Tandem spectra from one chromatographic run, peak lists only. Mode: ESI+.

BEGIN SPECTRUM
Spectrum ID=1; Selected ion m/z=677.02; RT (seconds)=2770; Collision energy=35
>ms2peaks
(227.87) 146
(259.26) 237
(418.03) 559
(622.70) 488
(659.14) 1000
(676.64) 132
END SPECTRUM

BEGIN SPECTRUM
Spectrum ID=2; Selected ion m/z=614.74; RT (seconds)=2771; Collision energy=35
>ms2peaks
(195.11) 128
(568.47) 618
(596.37) 1000
END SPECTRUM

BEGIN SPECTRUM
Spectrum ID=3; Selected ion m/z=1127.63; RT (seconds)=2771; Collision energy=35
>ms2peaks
(1034.25) 1000
END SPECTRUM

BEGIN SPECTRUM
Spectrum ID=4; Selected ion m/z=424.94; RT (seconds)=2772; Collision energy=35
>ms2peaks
(177.70) 517
(189.03) 182
(284.38) 199
(340.41) 329
(389.21) 637
(407.53) 1000
(409.37) 973
(415.85) 441
END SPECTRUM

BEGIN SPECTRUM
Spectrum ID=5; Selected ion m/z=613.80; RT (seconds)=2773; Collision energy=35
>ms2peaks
(356.11) 256
(444.31) 260
(455.66) 184
(490.12) 156
(568.24) 264
(585.99) 326
(596.00) 1000
(604.08) 499
(605.38) 409
(614.02) 718
END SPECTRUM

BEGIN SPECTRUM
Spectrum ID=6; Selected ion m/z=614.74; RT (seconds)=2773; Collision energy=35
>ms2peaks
(455.24) 280
(597.37) 1000
END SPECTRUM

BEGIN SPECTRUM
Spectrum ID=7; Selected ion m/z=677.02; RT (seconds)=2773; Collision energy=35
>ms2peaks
(658.79) 525
(668.23) 1000
END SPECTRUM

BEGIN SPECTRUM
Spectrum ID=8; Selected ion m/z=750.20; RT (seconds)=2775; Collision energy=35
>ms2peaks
(687.91) 805
(708.83) 1000
END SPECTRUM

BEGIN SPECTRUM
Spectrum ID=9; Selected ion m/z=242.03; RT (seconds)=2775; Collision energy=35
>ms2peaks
(184.16) 176
(196.25) 167
(201.11) 1000
(206.19) 111
(218.20) 81
(223.81) 112
(225.06) 76
END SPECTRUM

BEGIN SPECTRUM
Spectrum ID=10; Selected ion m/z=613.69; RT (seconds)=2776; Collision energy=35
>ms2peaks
(443.51) 370
(603.54) 1000
END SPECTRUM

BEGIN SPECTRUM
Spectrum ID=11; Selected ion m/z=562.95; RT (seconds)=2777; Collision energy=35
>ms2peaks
(311.20) 1000
END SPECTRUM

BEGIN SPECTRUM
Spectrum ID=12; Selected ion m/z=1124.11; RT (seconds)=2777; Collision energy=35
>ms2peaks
(790.44) 317
(1032.96) 1000
END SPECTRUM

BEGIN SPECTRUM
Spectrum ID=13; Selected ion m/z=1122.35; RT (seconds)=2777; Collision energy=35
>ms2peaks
(584.85) 89
(778.23) 103
(791.30) 29
(873.28) 94
(878.99) 75
(890.25) 164
(909.09) 25
(990.11) 1000
(1059.45) 54
(1122.34) 299
END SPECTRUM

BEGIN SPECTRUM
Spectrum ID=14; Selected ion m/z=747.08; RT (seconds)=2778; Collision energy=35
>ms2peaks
(710.88) 1000
(746.73) 741
END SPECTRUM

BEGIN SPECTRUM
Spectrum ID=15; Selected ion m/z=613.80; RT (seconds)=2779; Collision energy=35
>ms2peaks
(327.23) 1000
(371.31) 335
(519.55) 753
(552.83) 781
(566.14) 435
(573.27) 458
(577.93) 573
(595.75) 632
(597.08) 556
END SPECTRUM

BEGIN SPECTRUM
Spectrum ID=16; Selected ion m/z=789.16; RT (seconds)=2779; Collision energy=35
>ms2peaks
(293.29) 134
(745.46) 1000
END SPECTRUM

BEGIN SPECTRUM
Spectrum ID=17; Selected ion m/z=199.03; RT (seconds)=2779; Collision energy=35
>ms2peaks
(82.92) 167
(94.97) 193
(96.87) 174
(107.01) 124
(107.83) 131
(111.05) 246
(121.24) 201
(157.96) 473
(163.23) 364
(181.05) 1000
END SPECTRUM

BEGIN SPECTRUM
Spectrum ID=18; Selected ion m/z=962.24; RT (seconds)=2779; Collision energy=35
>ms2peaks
(732.17) 667
(844.20) 190
(916.14) 1000
END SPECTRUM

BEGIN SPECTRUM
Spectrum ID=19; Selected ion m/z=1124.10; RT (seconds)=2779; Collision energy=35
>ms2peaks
(592.46) 206
(1012.02) 1000
END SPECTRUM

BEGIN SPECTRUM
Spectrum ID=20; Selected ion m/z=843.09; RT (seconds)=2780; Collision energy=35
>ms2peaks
(703.05) 402
(819.57) 1000
(833.87) 842
END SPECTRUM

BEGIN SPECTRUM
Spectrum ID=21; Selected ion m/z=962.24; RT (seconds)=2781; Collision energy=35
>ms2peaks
(731.66) 1000
(943.68) 504
END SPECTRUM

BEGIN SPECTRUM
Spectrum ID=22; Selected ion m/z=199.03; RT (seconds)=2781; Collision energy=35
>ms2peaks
(82.39) 193
(83.05) 148
(92.90) 148
(97.12) 237
(100.06) 188
(112.97) 122
(121.03) 245
(156.32) 202
(157.93) 1000
(181.02) 265
END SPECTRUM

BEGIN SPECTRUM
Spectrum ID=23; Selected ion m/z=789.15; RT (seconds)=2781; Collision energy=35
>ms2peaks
(319.72) 384
(568.62) 644
(766.70) 1000
(779.97) 620
END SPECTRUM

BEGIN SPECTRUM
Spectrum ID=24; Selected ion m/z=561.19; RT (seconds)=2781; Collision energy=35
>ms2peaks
(200.73) 206
(409.29) 172
(426.21) 191
(463.32) 262
(503.32) 176
(504.40) 165
(515.33) 139
(543.31) 678
(546.38) 299
(552.68) 1000
END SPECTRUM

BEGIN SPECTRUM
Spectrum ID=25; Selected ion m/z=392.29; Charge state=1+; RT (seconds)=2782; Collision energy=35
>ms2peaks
(148.47) 288
(149.08) 278
(150.08) 575
(167.03) 364
(167.81) 534
(279.12) 543
(280.15) 132
(311.20) 1000
(388.11) 121
(391.96) 540
END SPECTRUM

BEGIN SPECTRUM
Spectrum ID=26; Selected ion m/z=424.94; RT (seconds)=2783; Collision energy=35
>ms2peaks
(186.81) 308
(200.40) 261
(251.29) 397
(407.49) 1000
END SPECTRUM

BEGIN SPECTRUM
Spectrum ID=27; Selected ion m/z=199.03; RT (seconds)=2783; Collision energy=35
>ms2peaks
(82.89) 675
(83.85) 195
(97.00) 532
(99.93) 259
(106.97) 287
(110.96) 578
(135.04) 296
(158.02) 1000
(163.20) 256
(181.11) 882
END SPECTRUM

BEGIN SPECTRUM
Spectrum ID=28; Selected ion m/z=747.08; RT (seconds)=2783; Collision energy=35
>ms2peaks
(278.57) 804
(679.90) 661
(699.25) 297
(729.21) 1000
END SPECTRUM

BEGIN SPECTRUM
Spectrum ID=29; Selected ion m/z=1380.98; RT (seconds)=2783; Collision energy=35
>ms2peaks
(535.46) 1000
(841.55) 210
(853.58) 470
(1352.26) 851
(1377.37) 619
END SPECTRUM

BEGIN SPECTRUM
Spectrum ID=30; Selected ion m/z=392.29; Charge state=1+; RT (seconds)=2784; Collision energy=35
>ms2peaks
(148.88) 827
(166.85) 325
(214.91) 275
(261.69) 327
(279.30) 672
(280.10) 1000
(334.22) 716
(338.98) 438
(346.14) 337
(361.34) 445
END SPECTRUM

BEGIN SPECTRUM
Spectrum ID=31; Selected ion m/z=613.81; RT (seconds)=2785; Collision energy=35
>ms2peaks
(239.08) 72
(265.98) 484
(357.19) 457
(593.01) 1000
(595.40) 354
END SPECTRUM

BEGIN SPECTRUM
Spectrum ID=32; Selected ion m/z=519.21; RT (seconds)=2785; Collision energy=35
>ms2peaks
(421.70) 632
(501.15) 1000
(502.06) 705
END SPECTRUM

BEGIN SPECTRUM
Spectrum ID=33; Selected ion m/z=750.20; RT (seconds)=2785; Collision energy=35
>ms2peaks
(646.04) 866
(731.91) 1000
END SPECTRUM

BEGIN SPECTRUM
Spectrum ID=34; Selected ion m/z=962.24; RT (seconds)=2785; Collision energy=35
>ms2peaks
(433.93) 240
(756.86) 1000
END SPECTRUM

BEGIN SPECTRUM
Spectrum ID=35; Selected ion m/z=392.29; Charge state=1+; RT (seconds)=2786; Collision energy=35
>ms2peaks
(144.78) 188
(148.87) 294
(149.98) 1000
(167.04) 792
(167.94) 202
(261.59) 353
(279.05) 557
(301.12) 321
(328.87) 496
(374.14) 232
END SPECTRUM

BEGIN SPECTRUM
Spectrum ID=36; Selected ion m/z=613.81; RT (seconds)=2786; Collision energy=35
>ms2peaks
(178.66) 1000
(323.18) 399
(335.39) 702
(393.26) 364
(439.11) 317
(457.78) 469
(517.22) 144
(595.77) 237
END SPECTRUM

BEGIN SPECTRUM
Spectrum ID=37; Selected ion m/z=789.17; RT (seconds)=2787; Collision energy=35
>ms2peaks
(566.38) 398
(762.64) 1000
(770.95) 298
END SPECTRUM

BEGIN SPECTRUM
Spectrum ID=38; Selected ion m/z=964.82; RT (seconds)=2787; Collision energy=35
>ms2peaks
(497.90) 1000
(762.29) 54
(879.09) 125
(893.68) 413
END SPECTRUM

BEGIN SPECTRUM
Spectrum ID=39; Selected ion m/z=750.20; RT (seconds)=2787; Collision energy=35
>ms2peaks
(442.36) 1000
(732.88) 346
END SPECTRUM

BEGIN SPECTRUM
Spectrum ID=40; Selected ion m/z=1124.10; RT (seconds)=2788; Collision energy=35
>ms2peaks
(524.06) 633
(672.19) 179
(685.54) 1000
END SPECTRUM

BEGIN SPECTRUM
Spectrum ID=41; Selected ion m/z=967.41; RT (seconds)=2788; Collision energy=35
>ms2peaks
(486.22) 130
(918.44) 1000
END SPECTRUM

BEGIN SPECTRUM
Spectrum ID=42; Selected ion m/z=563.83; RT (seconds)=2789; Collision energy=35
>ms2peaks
(313.14) 758
(315.12) 848
(467.19) 1000
(490.37) 591
(505.18) 355
(507.03) 410
(518.43) 298
(542.97) 226
(544.35) 720
(545.45) 508
END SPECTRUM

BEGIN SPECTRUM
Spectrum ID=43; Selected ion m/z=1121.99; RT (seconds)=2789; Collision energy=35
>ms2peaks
(533.70) 1000
(963.14) 314
(990.19) 314
(1121.92) 634
END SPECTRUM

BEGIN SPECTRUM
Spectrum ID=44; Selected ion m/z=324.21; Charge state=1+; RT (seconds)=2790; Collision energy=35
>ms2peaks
(212.12) 36
(268.18) 1000
END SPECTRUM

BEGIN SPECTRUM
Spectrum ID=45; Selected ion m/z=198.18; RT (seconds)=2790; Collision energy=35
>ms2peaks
(83.03) 969
(93.01) 476
(97.02) 1000
(112.98) 329
(114.19) 400
(125.03) 281
(128.03) 547
(156.10) 847
(163.05) 405
(180.15) 297
END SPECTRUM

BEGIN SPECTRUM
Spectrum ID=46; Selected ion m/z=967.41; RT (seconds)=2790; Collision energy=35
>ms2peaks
(402.96) 1000
END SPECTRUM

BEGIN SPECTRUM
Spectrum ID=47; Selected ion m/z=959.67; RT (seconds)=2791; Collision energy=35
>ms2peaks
(272.64) 315
(805.06) 1000
END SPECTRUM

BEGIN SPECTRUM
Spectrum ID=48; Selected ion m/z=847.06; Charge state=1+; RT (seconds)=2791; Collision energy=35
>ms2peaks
(327.80) 172
(329.61) 361
(743.72) 1000
(801.08) 142
END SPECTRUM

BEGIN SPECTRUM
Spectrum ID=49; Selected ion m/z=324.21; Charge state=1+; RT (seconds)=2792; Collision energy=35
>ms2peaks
(212.13) 61
(268.18) 1000
END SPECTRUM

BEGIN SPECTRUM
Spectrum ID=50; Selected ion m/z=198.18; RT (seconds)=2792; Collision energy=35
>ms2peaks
(83.08) 750
(92.76) 548
(94.95) 681
(96.87) 1000
(98.87) 283
(110.79) 308
(114.02) 492
(121.01) 507
(124.90) 559
(179.98) 532
END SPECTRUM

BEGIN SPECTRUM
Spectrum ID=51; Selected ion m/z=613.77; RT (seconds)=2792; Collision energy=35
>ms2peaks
(567.79) 1000
(594.89) 740
(595.82) 254
(596.59) 473
END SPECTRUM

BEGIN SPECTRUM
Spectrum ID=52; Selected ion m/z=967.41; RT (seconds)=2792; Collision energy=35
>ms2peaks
(762.29) 190
(781.49) 649
(920.97) 255
(956.73) 1000
END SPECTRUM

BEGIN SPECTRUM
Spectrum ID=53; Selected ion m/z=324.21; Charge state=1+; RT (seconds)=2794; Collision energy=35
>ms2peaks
(212.16) 27
(268.23) 1000
END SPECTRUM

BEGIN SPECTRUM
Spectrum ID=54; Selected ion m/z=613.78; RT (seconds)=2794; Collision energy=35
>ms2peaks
(280.66) 572
(496.80) 670
(550.69) 274
(595.27) 1000
(596.31) 271
END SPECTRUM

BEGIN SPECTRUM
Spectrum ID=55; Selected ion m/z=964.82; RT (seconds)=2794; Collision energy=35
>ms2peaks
(964.38) 1000
END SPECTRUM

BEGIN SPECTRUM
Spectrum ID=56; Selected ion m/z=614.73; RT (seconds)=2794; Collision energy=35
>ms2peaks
(180.18) 167
(341.29) 319
(526.17) 529
(586.86) 110
(596.24) 1000
END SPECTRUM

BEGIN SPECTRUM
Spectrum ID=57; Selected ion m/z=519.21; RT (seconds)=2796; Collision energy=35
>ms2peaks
(432.74) 1000
(501.29) 778
END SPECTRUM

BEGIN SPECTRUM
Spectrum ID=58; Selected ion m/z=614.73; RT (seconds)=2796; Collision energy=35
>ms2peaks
(261.52) 1000
(559.98) 384
(597.14) 968
END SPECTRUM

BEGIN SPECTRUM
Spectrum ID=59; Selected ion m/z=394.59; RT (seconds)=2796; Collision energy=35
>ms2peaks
(184.30) 357
(254.21) 247
(334.65) 243
(336.08) 523
(355.44) 307
(358.55) 267
(359.59) 597
(362.10) 198
(363.27) 776
(376.33) 1000
END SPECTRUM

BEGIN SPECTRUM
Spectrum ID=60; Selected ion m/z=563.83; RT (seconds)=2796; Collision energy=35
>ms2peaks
(284.97) 579
(312.93) 833
(422.76) 1000
(474.70) 145
(510.49) 203
(517.12) 341
(544.98) 387
END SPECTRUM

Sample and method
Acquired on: LTQ-FT (Thermo Fisher Scientific)
This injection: blank injection
Dataset: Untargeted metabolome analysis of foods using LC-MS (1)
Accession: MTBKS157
